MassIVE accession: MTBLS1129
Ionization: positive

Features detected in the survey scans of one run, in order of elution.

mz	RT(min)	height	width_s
606.554	7.96	3.0e3	18
434.276	7.96	3.0e3	15
895.567	7.96	2.1e3	2
452.517	7.96	4.5e3	3
384.310	7.96	3.5e3	30
112.017	7.96	2.6e3	34
428.335	7.97	1.0e4	29
516.387	7.97	5.9e3	20
175.097	7.98	2.3e3	49
732.547	7.98	2.7e3	9
623.528	7.98	2.3e3	4
740.532	7.99	3.0e3	13
474.267	8.00	3.4e3	12
860.608	8.00	3.1e3	2
315.193	8.00	2.2e3	11
166.106	8.00	5.5e3	49
460.270	8.00	3.8e3	61
329.270	8.00	3.1e3	10
389.201	8.01	8.6e3	2
312.327	8.01	8.3e3	2
280.098	8.01	8.1e3	1
310.311	8.01	7.4e3	1
100.111	8.01	4.5e3	12
302.079	8.01	2.1e3	3
186.981	8.01	7.8e3	31
713.499	8.01	3.7e3	3
746.596	8.01	3.3e3	3
333.276	8.01	3.0e3	3
377.242	8.01	2.5e3	2
759.636	8.01	2.2e3	56
813.683	8.02	5.2e3	55
762.604	8.02	3.6e3	5
836.606	8.02	3.2e3	2
604.536	8.02	3.1e3	10
667.562	8.02	2.9e3	4
638.459	8.02	2.7e3	3
520.378	8.02	2.7e3	5
327.199	8.02	2.6e3	26
678.504	8.02	6.2e3	19
406.534	8.02	3.6e3	3
473.368	8.02	2.7e3	7
909.540	8.02	2.0e3	9
360.323	8.03	3.8e3	6
321.314	8.03	2.9e3	7
797.450	8.03	2.6e3	9
422.301	8.03	8.8e3	6
560.413	8.03	4.2e3	27
429.336	8.03	2.4e3	3
746.576	8.04	4.2e3	3
472.363	8.04	9.1e3	24
516.391	8.04	5.3e3	10
239.145	8.04	2.2e3	25
705.587	8.07	6.3e3	14
236.073	8.07	4.9e3	3
867.541	8.07	3.5e3	34
218.151	8.08	3.5e3	11
568.566	8.08	2.3e3	16
839.631	8.08	2.0e3	26
466.533	8.08	4.8e3	3
282.277	8.08	2.7e3	17
764.546	8.08	2.2e3	14
199.188	8.09	7.5e3	60
301.075	8.09	5.7e3	54
700.489	8.09	5.4e3	13
863.510	8.09	4.1e3	22
713.444	8.09	4.0e3	15
836.615	8.09	3.7e3	13
837.493	8.09	3.3e3	18
732.532	8.09	2.9e3	5
772.616	8.09	2.4e3	28
679.507	8.09	2.3e3	20
395.219	8.09	1.4e4	3
758.561	8.09	9.6e3	24
790.540	8.09	5.6e3	17
766.550	8.09	5.1e3	4
746.597	8.09	3.6e3	22
396.220	8.09	2.9e3	3
728.583	8.09	2.6e3	15
745.483	8.09	2.4e3	10
794.506	8.10	4.6e3	21
821.523	8.10	3.2e3	17
895.573	8.10	2.5e3	18
878.580	8.10	2.0e3	7
768.555	8.10	8.6e3	35
889.527	8.10	5.6e3	20
740.552	8.10	5.2e3	6
718.573	8.10	4.6e3	31
860.614	8.10	4.2e3	16
850.558	8.10	2.7e3	17
833.587	8.11	9.1e3	24
838.629	8.11	4.4e3	46
796.518	8.11	4.3e3	26
722.510	8.11	2.5e3	12
855.568	8.11	7.7e3	18
820.520	8.11	6.9e3	17
814.637	8.12	2.8e3	17
824.538	8.12	2.3e3	13
861.619	8.12	2.1e3	26
327.193	8.12	2.4e3	4
739.516	8.12	2.0e3	6
